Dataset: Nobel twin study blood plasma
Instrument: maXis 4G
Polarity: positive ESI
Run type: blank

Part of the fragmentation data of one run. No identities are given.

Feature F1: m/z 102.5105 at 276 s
100.0093 [472]
98.0279 [305]
97.0300 [9267]
91.0014 [611]
88.0244 [9999]
85.0282 [296]
79.0195 [6723]

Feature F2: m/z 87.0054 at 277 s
84.5163 [8847]
84.0147 [3462]
82.9830 [9999]

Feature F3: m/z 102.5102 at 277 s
98.0297 [396]
97.0308 [3540]
95.9647 [264]
91.0031 [369]
88.0242 [9999]
79.0193 [3879]

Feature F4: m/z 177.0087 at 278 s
177.0083 [5864]
171.9461 [827]
167.0235 [779]
158.0588 [803]
155.1342 [779]
150.0280 [997]
149.0136 [2651]
147.0583 [1144]
135.0133 [705]
132.9332 [925]
131.0019 [9999]
117.0395 [779]
112.9943 [1119]
91.0559 [2043]

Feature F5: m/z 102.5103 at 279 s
99.0301 [252]
97.0292 [6450]
88.0248 [9999]
84.9627 [447]
82.0211 [391]
81.0075 [366]
80.0210 [391]
79.0198 [5117]

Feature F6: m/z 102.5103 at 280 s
99.0257 [483]
97.0297 [5473]
91.0012 [562]
88.0247 [9999]
79.0190 [7831]
75.0109 [1078]

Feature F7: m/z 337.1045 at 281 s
337.1060 [9999]
331.2187 [1460]
297.8909 [1677]
290.8900 [1428]
266.0693 [1211]
234.8910 [1211]
209.0473 [1273]
195.0176 [1522]
194.1258 [1398]
179.0044 [1398]
177.0097 [1180]
166.0084 [1242]
145.0569 [1335]
139.0088 [1398]

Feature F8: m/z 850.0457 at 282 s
850.0419 [3737]
810.0102 [2673]
809.0063 [2651]
807.9972 [9999]
681.7799 [939]
675.9898 [1211]
598.3749 [981]
487.3279 [1127]
441.0375 [918]
320.9232 [981]
313.9545 [1044]
246.9247 [1482]
245.9383 [1878]
175.9898 [1461]

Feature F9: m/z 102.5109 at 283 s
97.0287 [4011]
91.9990 [385]
88.0245 [9999]
87.9470 [324]
84.9389 [245]
79.0198 [4238]
78.9970 [298]

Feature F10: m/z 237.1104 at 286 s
237.1089 [9999]
221.0325 [712]
219.0976 [612]
213.9295 [1109]
212.8907 [612]
211.0119 [579]
181.0898 [596]
179.1075 [1076]
177.0035 [612]
168.9826 [612]
157.9891 [662]
149.0122 [563]
132.9030 [629]
123.0434 [2614]

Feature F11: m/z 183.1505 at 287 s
183.1506 [5156]
164.9857 [448]
159.9720 [2293]
157.1469 [660]
156.1392 [9999]
143.9167 [277]
141.9599 [2110]
141.9236 [758]
140.9589 [355]
137.9585 [281]
131.9748 [269]
106.9437 [530]
97.9702 [1528]
85.0665 [379]

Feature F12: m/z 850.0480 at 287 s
809.0015 [1354]
807.9999 [9999]
776.1778 [827]
743.9167 [1147]
675.9783 [1390]
563.9660 [902]
544.9447 [1015]
375.3886 [846]
365.0207 [977]
360.8789 [1034]
243.9425 [846]
228.9250 [1071]
164.9620 [1260]
146.9726 [827]

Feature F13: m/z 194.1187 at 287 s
194.1205 [9999]
172.9559 [1650]
171.9578 [2278]
169.9522 [2112]
164.9885 [2442]
152.9524 [3366]
151.9506 [7885]
149.0172 [1518]
138.0686 [2243]
135.0405 [2145]
131.0019 [2243]
118.0288 [2145]
109.9589 [3894]
107.9610 [6699]

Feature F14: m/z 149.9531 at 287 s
146.9970 [743]
143.0434 [1307]
135.0487 [1256]
132.0048 [2127]
127.0299 [1282]
126.9380 [897]
125.9731 [666]
124.9951 [666]
116.0802 [948]
107.9597 [3154]
107.0075 [1359]
105.9649 [9999]
98.0127 [1230]
84.9593 [1359]

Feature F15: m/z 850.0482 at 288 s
850.0464 [1256]
809.0077 [2464]
808.0021 [9999]
674.1896 [875]
622.0237 [1399]
541.7249 [954]
469.5062 [1177]
465.5070 [810]
451.9636 [810]
451.8597 [763]
260.9050 [779]
245.9445 [1367]
236.9634 [970]
165.9444 [1177]

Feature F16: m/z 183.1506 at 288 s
183.1510 [3523]
177.9807 [2438]
177.9601 [1276]
161.9429 [1410]
159.9697 [9999]
156.1409 [4609]
141.9610 [8036]
141.9226 [2247]
131.9738 [1333]
115.9830 [1390]
114.9517 [1333]
113.9659 [3523]
105.9940 [1047]
97.9705 [3886]

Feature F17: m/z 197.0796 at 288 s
197.0792 [9999]
174.9803 [2206]
171.9720 [1317]
157.9958 [1743]
150.0468 [2099]
139.0024 [1352]
131.0029 [1282]
127.0351 [2846]
123.9557 [1282]
119.0354 [1815]
111.0518 [1993]
109.9586 [1282]
95.0865 [1708]
82.9445 [1388]

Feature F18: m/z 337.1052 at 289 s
337.1022 [9999]
332.9194 [837]
313.2104 [669]
292.9865 [732]
242.9476 [900]
238.0272 [753]
231.0415 [669]
209.0036 [1130]
177.0030 [774]
167.0257 [1465]
166.0157 [1025]
131.0065 [1465]
130.9829 [837]
130.9551 [649]

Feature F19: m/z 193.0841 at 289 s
193.0855 [1968]
190.0480 [1410]
169.9635 [3869]
167.9688 [2491]
153.9500 [1869]
151.9510 [7738]
150.9358 [1311]
149.9571 [1311]
131.0043 [1344]
126.0448 [1509]
107.9616 [9999]
105.9642 [3640]
99.0446 [1573]
98.9778 [1509]

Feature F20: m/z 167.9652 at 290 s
164.0019 [1708]
161.9525 [1672]
153.0249 [2242]
149.0152 [1282]
144.0003 [3344]
140.9561 [1174]
139.1246 [1174]
125.9878 [4697]
109.0648 [1174]
96.9961 [1174]
85.9655 [2278]
84.9606 [9999]
82.0739 [1174]
79.0557 [1210]

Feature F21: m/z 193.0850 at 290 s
193.0847 [2464]
186.9555 [1473]
171.9589 [1643]
169.9613 [6205]
157.0322 [1445]
152.9519 [1982]
151.9497 [4675]
148.9873 [1615]
135.0450 [2719]
133.9561 [1388]
116.9588 [1274]
109.9600 [1246]
107.9613 [9999]
105.9634 [1813]

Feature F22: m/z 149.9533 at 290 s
149.9501 [2629]
143.9944 [899]
143.0269 [831]
139.0510 [899]
130.9372 [472]
127.0612 [922]
126.0401 [966]
125.9460 [922]
121.0340 [989]
118.9184 [674]
107.0197 [966]
105.9627 [9999]
90.9020 [719]
86.0045 [899]

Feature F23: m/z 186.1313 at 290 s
182.1294 [801]
181.1256 [3093]
163.1168 [9999]
150.1410 [737]
146.1028 [737]
145.1041 [4775]
144.0835 [817]
127.0946 [1747]
125.9878 [1106]
123.0237 [737]
99.0631 [1009]
95.0844 [721]
83.0867 [737]
75.0264 [1074]

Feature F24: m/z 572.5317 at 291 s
535.5048 [2251]
529.0118 [1199]
527.0043 [4970]
526.4985 [9999]
519.5091 [1199]
507.3741 [1316]
475.9324 [1637]
456.9322 [1404]
437.9133 [1199]
398.0205 [1257]
385.9669 [1228]
317.9079 [1228]
247.9360 [1725]
131.0034 [1988]

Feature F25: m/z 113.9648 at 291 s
113.9652 [9999]
112.0167 [1071]
110.0117 [1488]
104.0064 [1666]
100.0291 [1161]
100.0066 [1369]
97.0292 [982]
96.0900 [1190]
95.0555 [1220]
92.0010 [893]
91.0029 [5117]
90.9502 [6191]
86.9944 [1042]
85.0658 [1101]

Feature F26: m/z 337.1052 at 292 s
337.1066 [9999]
307.0988 [1991]
297.0044 [1601]
288.0123 [2641]
281.0591 [1559]
273.9798 [1601]
224.0408 [1861]
193.0809 [1559]
192.9997 [2337]
183.9731 [1601]
163.0712 [1817]
110.9799 [1559]
106.0886 [1775]
83.0876 [1645]

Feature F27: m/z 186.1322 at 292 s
186.1343 [1330]
181.9520 [955]
181.1261 [5854]
164.1170 [1233]
163.9428 [1040]
163.1166 [9999]
145.9311 [1136]
145.1049 [4196]
144.9952 [1028]
128.9506 [1282]
128.1027 [882]
127.0943 [2055]
121.0691 [1246]
107.0542 [943]

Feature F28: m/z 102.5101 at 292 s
100.9319 [305]
97.0290 [4089]
92.0267 [463]
92.0005 [294]
88.0250 [9999]
84.0144 [284]
79.0201 [5331]

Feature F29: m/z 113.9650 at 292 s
113.9641 [9999]
105.9382 [600]
104.0138 [684]
103.0107 [767]
100.9814 [666]
100.9463 [850]
100.0070 [1766]
99.0055 [817]
97.0634 [950]
91.9982 [1466]
91.0013 [3615]
87.9925 [666]
86.0133 [1017]
81.9964 [1267]

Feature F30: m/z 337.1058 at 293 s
337.1051 [9999]
311.9109 [997]
265.1139 [1053]
264.0706 [942]
249.0458 [1302]
246.8789 [942]
204.9142 [997]
183.0347 [1136]
177.0198 [997]
162.9992 [1080]
156.0635 [914]
131.0008 [1025]
125.0394 [1745]
83.0879 [969]

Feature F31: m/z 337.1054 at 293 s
337.1018 [9999]
335.1839 [1313]
331.2112 [975]
314.0000 [1017]
296.9351 [1420]
295.0611 [1144]
283.1250 [995]
277.1375 [975]
275.0893 [995]
273.0367 [1017]
195.0178 [1313]
180.9855 [1102]
167.0175 [1080]
149.0140 [1356]

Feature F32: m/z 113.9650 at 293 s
113.9648 [9999]
111.0137 [380]
110.0113 [680]
109.0140 [1456]
101.0086 [585]
100.9935 [490]
100.9502 [316]
91.9999 [1993]
91.0018 [4367]
90.9485 [1898]
89.9423 [538]
82.9960 [522]
81.9979 [902]
75.0102 [633]

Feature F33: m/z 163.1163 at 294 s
163.1184 [4553]
157.0050 [4106]
149.0650 [5893]
140.0577 [7680]
139.9846 [4909]
137.0573 [9999]
131.0565 [3750]
129.0487 [3928]
128.0513 [3571]
119.0379 [3659]
105.0324 [3571]
101.0351 [6518]
99.0617 [4375]
93.0376 [3303]

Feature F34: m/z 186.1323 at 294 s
184.0555 [409]
181.1287 [715]
164.1149 [846]
163.9423 [1197]
163.1165 [9999]
146.9655 [745]
146.1106 [525]
145.9415 [489]
145.1074 [1898]
143.9229 [540]
127.0923 [1146]
89.0472 [511]
77.0071 [503]
75.0271 [547]

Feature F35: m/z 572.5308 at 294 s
547.5270 [1511]
537.5480 [1628]
535.5143 [1860]
528.0020 [1105]
526.5083 [9999]
457.9783 [1424]
445.0355 [1279]
429.4356 [1337]
347.1728 [1105]
329.9691 [1163]
265.0882 [1163]
197.0810 [1250]
151.0114 [1454]
112.9892 [1395]

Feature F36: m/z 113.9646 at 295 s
113.9647 [7294]
108.9600 [895]
103.9575 [760]
102.9953 [738]
101.0056 [2729]
100.0083 [2461]
99.0044 [447]
92.0011 [5214]
91.0027 [9999]
90.9488 [1789]
83.0618 [626]
81.9980 [3781]

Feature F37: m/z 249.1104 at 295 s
249.1100 [9999]
245.0710 [1385]
245.0038 [1385]
238.0375 [1559]
228.0187 [1472]
185.9298 [1861]
180.0024 [1428]
170.9553 [1559]
160.0052 [1299]
131.0376 [1948]
123.0137 [1559]
116.0041 [1688]
107.0889 [1559]
84.9610 [2121]

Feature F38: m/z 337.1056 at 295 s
337.1078 [9999]
323.3956 [1122]
290.8774 [748]
267.0113 [827]
256.9277 [807]
234.8929 [866]
217.0746 [846]
205.9505 [846]
205.0324 [748]
193.0061 [1142]
177.0054 [846]
149.0154 [807]
134.0350 [787]
131.0036 [1200]

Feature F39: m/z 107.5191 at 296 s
99.0826 [1632]
94.0172 [1510]
93.0211 [9999]
87.0054 [2081]
75.0124 [1632]

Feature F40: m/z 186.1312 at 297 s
182.1336 [668]
181.9492 [860]
181.1268 [2490]
163.9410 [757]
163.1152 [9999]
163.0032 [693]
148.0398 [668]
146.0941 [1245]
145.1056 [2362]
134.9722 [680]
127.0949 [3620]
105.9381 [1310]
76.9319 [539]
75.0276 [1040]

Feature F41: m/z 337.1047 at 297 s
337.1082 [9999]
323.0023 [1128]
277.0286 [1372]
266.8641 [1128]
250.0047 [1219]
243.9419 [1128]
227.0622 [1128]
225.0410 [1219]
195.9451 [1219]
167.9648 [1250]
149.0191 [1311]
139.0098 [1097]
120.0927 [1677]
115.9337 [1311]

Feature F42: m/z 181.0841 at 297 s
181.0870 [9999]
177.9818 [3047]
159.9747 [2988]
158.0236 [1361]
141.9592 [2751]
139.9255 [1272]
131.9777 [1509]
123.0432 [2722]
120.9122 [1864]
113.9643 [2396]
99.9504 [1982]
97.9693 [4912]
95.0895 [2219]
83.0182 [1361]

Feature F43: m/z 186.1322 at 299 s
186.1328 [1919]
181.9543 [992]
181.1255 [3315]
164.9810 [705]
164.1178 [640]
163.1172 [9999]
161.9397 [705]
159.9712 [1083]
145.1066 [1097]
128.9531 [1044]
127.0940 [1357]
116.0276 [640]
83.0872 [757]
75.0279 [848]

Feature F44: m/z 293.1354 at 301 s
293.1387 [9999]
252.9711 [1626]
245.9942 [1012]
241.9417 [1166]
238.0978 [1288]
235.8893 [1319]
220.9337 [951]
217.0798 [1288]
208.9849 [1104]
207.9796 [1166]
174.9890 [1166]
163.1088 [1319]
149.0101 [1043]
131.0024 [2116]

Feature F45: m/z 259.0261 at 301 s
223.0483 [9999]
220.9504 [1521]
214.0887 [1554]
203.0020 [3332]
201.1882 [1650]
186.9863 [2265]
184.9891 [4499]
167.9848 [1359]
167.0293 [2136]
166.9802 [2297]
157.0506 [1586]
156.0640 [1586]
138.9658 [1489]
131.0041 [6664]

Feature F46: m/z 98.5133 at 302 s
96.0100 [5620]
89.8709 [975]
87.0050 [9999]
80.9418 [459]
78.0002 [688]

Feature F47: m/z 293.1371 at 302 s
293.1402 [9999]
283.0943 [1686]
277.2220 [1461]
274.9502 [1311]
267.0802 [1573]
247.1250 [1385]
237.1085 [2023]
234.8133 [1461]
221.0692 [1311]
180.0429 [1461]
125.0994 [1573]
125.0231 [1385]
113.0212 [1423]
111.0543 [1349]

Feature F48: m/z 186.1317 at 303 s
186.1337 [1909]
181.1275 [3435]
164.1219 [644]
164.0673 [544]
163.9451 [1572]
163.1161 [9999]
145.1074 [1778]
144.9232 [544]
128.9519 [774]
128.0962 [690]
127.0941 [3305]
127.0771 [951]
105.9364 [843]
75.0278 [521]

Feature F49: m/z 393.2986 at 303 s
393.3026 [9999]
382.9766 [717]
335.8822 [781]
282.9736 [844]
273.8741 [738]
232.9550 [823]
212.9346 [886]
208.9964 [1182]
185.0001 [781]
184.9716 [759]
173.1387 [696]
162.9769 [738]
137.1335 [1139]
131.0020 [865]

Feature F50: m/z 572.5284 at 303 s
565.9614 [2335]
527.0060 [3213]
526.5051 [9999]
517.0051 [2043]
460.5073 [1752]
453.1891 [1496]
434.9516 [1570]
414.9724 [1533]
376.8224 [1496]
299.8176 [1678]
237.0660 [1861]
237.0069 [1788]
234.9168 [1533]
149.0176 [2080]

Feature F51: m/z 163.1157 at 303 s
149.0656 [6342]
131.9801 [6450]
131.0554 [9999]
131.0362 [5268]
131.0009 [3872]
129.0945 [5483]
128.0527 [7743]
122.0481 [6879]
119.0455 [8495]
116.0347 [4087]
109.0242 [8388]
95.0118 [4087]
88.9865 [5912]
77.0011 [4624]

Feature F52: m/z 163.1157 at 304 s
163.1160 [6489]
152.0473 [5966]
151.0666 [6840]
140.0640 [7543]
137.0579 [6313]
126.0312 [9823]
122.0495 [7543]
120.0361 [6489]
101.0978 [5966]
101.0609 [8246]
98.9746 [5263]
98.0125 [9999]
96.9720 [5790]
84.9632 [6489]

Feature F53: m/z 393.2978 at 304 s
393.3012 [9999]
355.1847 [1494]
337.0753 [1128]
333.1675 [1158]
305.9454 [1525]
285.0290 [1128]
256.0139 [1280]
251.9014 [1128]
244.0363 [1128]
220.8807 [1219]
204.9203 [1097]
182.0905 [1158]
171.9971 [1280]
149.0219 [1920]

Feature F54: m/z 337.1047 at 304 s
337.1045 [9999]
315.0683 [659]
305.0684 [694]
295.8959 [854]
294.9364 [676]
269.2094 [783]
253.0651 [943]
219.1374 [854]
195.0151 [729]
187.0261 [676]
177.0084 [1174]
169.0179 [1050]
131.0017 [694]
109.1044 [659]

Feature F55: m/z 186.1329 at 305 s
181.9518 [1472]
181.1307 [2304]
179.9563 [691]
166.9867 [832]
164.1185 [717]
163.9415 [896]
163.1177 [9999]
145.1047 [1946]
143.9274 [704]
127.0937 [3315]
99.0629 [1472]
89.0427 [922]
76.0299 [845]
75.0264 [756]

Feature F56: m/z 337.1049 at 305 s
337.1083 [9999]
323.7506 [1440]
308.8877 [1210]
291.9566 [980]
287.9634 [1902]
273.1444 [1355]
266.9947 [1066]
263.1150 [1037]
246.0874 [1153]
233.0182 [980]
184.9890 [1326]
181.0881 [1182]
137.0132 [1066]
131.0050 [1643]

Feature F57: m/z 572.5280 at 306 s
527.0092 [3183]
526.5078 [9999]
472.4778 [1929]
446.9010 [1286]
427.0606 [1350]
290.2912 [1543]
289.9597 [1704]
229.9193 [1415]
228.9141 [1383]
219.0266 [1897]
202.9489 [1286]
187.9285 [1511]
149.0132 [2090]
83.0211 [1254]

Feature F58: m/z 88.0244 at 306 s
86.0115 [6733]
84.0146 [8773]
78.0037 [9999]

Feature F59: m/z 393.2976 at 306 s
393.2960 [9999]
373.0126 [920]
349.0207 [1219]
300.0107 [945]
266.9218 [895]
219.9142 [1094]
209.0852 [1020]
205.9221 [895]
199.0371 [1094]
197.1137 [945]
191.9456 [895]
170.9440 [895]
135.9488 [1268]
113.1299 [970]

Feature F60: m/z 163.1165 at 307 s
163.1179 [8588]
150.0666 [3488]
149.0678 [8051]
139.0539 [5771]
137.0558 [9999]
136.1128 [3088]
134.9639 [2820]
128.0525 [2685]
127.0922 [3891]
121.0434 [2685]
119.0328 [2954]
110.0407 [3088]
93.0373 [3423]
86.0059 [4160]
